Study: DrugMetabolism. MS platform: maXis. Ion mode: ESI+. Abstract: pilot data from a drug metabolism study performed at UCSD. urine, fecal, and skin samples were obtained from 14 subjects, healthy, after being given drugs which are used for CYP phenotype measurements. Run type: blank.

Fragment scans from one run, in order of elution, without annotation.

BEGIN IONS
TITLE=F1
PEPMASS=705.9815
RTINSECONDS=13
343.0759 4
602.0194 7
644.0089 100
645.0129 26
705.9758 19
END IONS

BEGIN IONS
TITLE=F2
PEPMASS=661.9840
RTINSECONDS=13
214.9100 4
455.9734 6
488.8352 6
528.7980 6
560.7283 4
564.8204 7
602.3661 6
604.3901 6
622.0243 15
659.9854 100
660.0807 5
661.9909 27
END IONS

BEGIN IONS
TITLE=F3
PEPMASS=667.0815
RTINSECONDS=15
243.9463 9
270.9227 10
274.9360 6
283.9045 9
312.8322 8
414.7684 15
418.7956 11
430.6828 11
434.7978 11
528.4611 8
533.1013 10
538.8387 6
617.8428 7
621.3286 8
622.0280 100
623.0140 9
628.1161 8
633.9137 7
END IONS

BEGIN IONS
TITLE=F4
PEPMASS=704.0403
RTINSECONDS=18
644.0117 100
645.0107 17
END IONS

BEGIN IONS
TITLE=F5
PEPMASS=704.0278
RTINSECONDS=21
84.0795 6
644.0129 100
644.9697 4
645.0160 14
END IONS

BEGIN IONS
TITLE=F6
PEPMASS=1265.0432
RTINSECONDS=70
218.9230 6
275.0220 8
411.9071 6
624.8153 4
644.0159 100
644.4492 6
645.0071 19
645.0563 16
871.6530 5
974.6918 4
1010.7748 5
1054.9645 6
1100.5532 6
1108.8721 5
1136.6998 6
END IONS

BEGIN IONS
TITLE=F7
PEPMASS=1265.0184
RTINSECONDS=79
172.9712 7
176.0642 6
208.8935 7
643.9587 11
644.0104 100
645.0175 31
646.0095 5
862.6793 6
905.9198 5
920.3923 5
959.5527 6
1050.7161 4
1109.9722 8
END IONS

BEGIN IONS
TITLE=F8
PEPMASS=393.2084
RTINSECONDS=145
118.9895 9
232.8519 8
290.8841 9
295.0559 8
348.9975 10
372.0599 10
393.2137 100
END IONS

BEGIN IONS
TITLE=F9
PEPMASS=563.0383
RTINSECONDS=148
292.9688 5
293.0145 100
294.0196 14
295.0053 13
311.0214 6
523.9307 5
END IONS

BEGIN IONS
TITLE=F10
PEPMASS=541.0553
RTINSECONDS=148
116.0264 4
156.0099 36
157.0128 5
250.0410 6
271.0325 100
272.0303 9
273.0276 13
474.5017 4
500.9417 5
END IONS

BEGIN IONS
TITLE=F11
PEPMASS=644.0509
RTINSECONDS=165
174.9137 57
240.9473 53
245.9044 74
246.8444 51
270.9553 47
280.1644 70
353.0298 36
392.7896 55
394.8939 81
415.3943 83
449.9402 45
472.8610 81
489.8553 81
498.7458 100
501.7665 36
522.8636 55
524.9067 64
527.9049 47
529.7620 72
538.7781 57
541.9778 72
544.9213 74
565.8741 43
581.3146 79
581.9415 81
616.8438 64
622.0167 45
642.4033 66
END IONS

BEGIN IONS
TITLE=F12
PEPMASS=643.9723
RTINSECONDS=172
197.0707 72
319.9850 70
337.1111 53
339.8170 57
375.8761 53
390.8510 72
442.8549 57
448.7855 43
454.9695 53
494.8841 45
504.8365 66
509.8948 43
522.8835 38
524.8182 51
526.8230 100
544.0488 64
599.9812 45
602.0300 49
626.3042 34
627.1695 42
641.3811 51
642.4059 55
END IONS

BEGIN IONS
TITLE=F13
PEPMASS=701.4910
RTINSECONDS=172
622.0308 4
644.0110 100
645.0007 9
701.4942 45
END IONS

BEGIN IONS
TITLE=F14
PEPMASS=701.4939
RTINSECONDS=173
321.9753 5
580.8322 5
643.9637 8
644.0121 100
645.0137 13
698.4384 5
701.4975 34
END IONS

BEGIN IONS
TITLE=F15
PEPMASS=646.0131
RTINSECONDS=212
162.0111 6
224.9843 6
315.0754 9
361.1063 5
427.0471 9
442.7869 7
452.9603 7
453.8796 10
474.8110 7
475.1790 9
502.8416 6
528.9029 9
538.0165 7
548.9255 5
553.8339 6
558.9982 5
582.8777 5
589.9670 6
600.8601 9
606.0393 6
634.3188 6
642.8795 7
643.9448 6
644.0114 100
END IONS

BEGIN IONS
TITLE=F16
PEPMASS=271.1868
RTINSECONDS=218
195.1395 6
215.0041 5
224.9298 5
271.1848 100
END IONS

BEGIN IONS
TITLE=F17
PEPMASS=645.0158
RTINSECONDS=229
80.9455 43
218.9234 48
226.9503 31
365.0108 34
366.0782 78
374.8968 37
401.0757 45
422.8427 35
426.0937 43
455.0908 49
498.8606 42
500.9402 60
525.8451 37
538.8516 37
552.9307 25
558.8272 51
582.9580 51
588.7711 46
589.0082 45
602.9311 28
642.3767 31
645.0209 100
END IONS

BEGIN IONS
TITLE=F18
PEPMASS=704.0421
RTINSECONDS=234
177.1203 10
240.9597 9
312.8539 5
355.0554 7
392.8951 7
452.7284 4
465.8817 5
483.0275 5
505.0084 6
505.8435 11
545.8972 6
579.0353 8
602.0153 5
602.1653 9
627.6288 5
636.0250 6
640.8098 4
644.0114 100
644.7171 10
645.0160 13
646.0144 6
661.5665 4
678.9176 5
699.9133 6
END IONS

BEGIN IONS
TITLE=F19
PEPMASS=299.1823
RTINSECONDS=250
154.0142 5
204.9393 5
215.1541 8
239.0988 6
253.1763 10
254.1802 9
260.1240 6
282.2765 7
299.1814 100
END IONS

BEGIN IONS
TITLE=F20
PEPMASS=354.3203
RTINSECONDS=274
77.0036 10
129.0715 9
131.0877 10
158.0937 14
201.1662 17
205.9713 12
228.1159 11
243.0210 15
252.9006 11
268.8284 8
295.9553 11
296.2849 14
310.8572 6
313.2942 33
314.3055 10
324.9595 11
331.3031 100
332.3030 10
333.8315 11
349.2984 10
350.8099 6
354.3234 36
END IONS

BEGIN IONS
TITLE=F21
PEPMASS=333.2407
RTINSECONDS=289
92.0533 4
121.0691 8
134.9643 6
151.0619 6
162.9104 5
200.8616 5
306.9870 8
309.8772 7
318.2938 7
331.2132 9
331.3050 7
333.2381 100
END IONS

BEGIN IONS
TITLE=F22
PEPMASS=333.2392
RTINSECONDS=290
110.1046 10
179.1725 10
204.0248 8
236.8278 10
272.8758 8
318.2810 9
331.1582 9
331.1935 7
331.2941 19
333.2380 100
END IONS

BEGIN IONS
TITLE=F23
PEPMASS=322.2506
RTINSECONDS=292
151.0947 30
200.0953 41
247.2404 43
260.8598 100
263.1963 23
END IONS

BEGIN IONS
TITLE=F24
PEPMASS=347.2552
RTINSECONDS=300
137.0573 7
181.9243 13
184.8591 12
184.8845 11
241.0654 9
257.7650 8
342.9514 9
345.1647 12
345.1995 7
347.2551 100
END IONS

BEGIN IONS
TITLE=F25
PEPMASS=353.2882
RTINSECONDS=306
77.0055 18
93.0351 12
95.0164 12
111.0585 9
113.0732 12
117.0711 21
127.0951 14
131.0869 7
143.0876 7
153.1222 7
184.8910 16
190.9887 11
208.1784 7
227.0476 9
258.8593 9
271.2435 12
286.2611 9
310.3252 8
313.2944 18
315.2747 10
331.3008 100
332.3062 7
335.2835 9
338.2643 8
349.3310 15
353.2925 17
END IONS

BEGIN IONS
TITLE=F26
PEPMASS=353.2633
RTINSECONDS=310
75.0252 6
76.9988 9
80.9451 10
81.0673 7
93.0362 15
97.0999 6
99.0606 6
113.0765 11
117.0752 6
125.1391 8
129.0702 15
140.1596 6
146.9789 8
147.0828 8
157.1002 6
237.2276 6
245.2229 5
293.2503 5
295.2833 8
313.2934 30
314.3008 9
331.3031 100
332.3080 7
335.2834 7
338.3495 8
351.1937 5
351.2465 6
353.2635 28
END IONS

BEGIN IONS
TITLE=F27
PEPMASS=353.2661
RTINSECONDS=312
76.0297 8
77.0060 9
83.0843 8
96.0147 8
99.0609 14
101.0404 7
113.0762 12
117.0718 7
145.1039 11
151.1105 7
153.1230 11
165.0919 7
179.1778 7
201.0374 7
217.1934 9
230.1339 7
231.1417 8
267.2395 7
277.2414 9
303.2745 9
308.2100 8
313.2905 41
313.3417 7
331.3010 100
332.2993 19
335.3019 8
349.3153 14
351.2988 7
END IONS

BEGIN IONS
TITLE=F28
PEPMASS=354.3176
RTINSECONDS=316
81.0640 9
89.0423 6
95.0142 9
97.0271 10
105.0803 15
111.0599 9
113.0771 14
117.0695 18
131.0857 23
147.0830 11
152.1479 11
158.9857 11
159.1233 8
212.2028 7
214.2155 8
228.1878 9
295.2830 8
311.2779 11
313.2928 35
314.2996 7
327.2459 7
330.2939 14
331.2359 11
331.3011 100
332.2816 14
332.3144 16
349.3088 8
354.3144 42
END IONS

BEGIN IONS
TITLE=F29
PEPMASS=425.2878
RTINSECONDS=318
80.9481 11
82.9450 8
221.0871 10
295.0717 7
310.3058 9
330.8515 5
377.9290 7
379.8358 8
387.2902 8
423.2360 7
423.3494 7
425.2866 100
END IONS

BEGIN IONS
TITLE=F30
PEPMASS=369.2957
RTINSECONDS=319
82.0253 11
82.9438 5
123.1116 7
181.0511 10
186.8909 6
194.1891 6
335.3021 6
367.3672 13
369.3003 100
END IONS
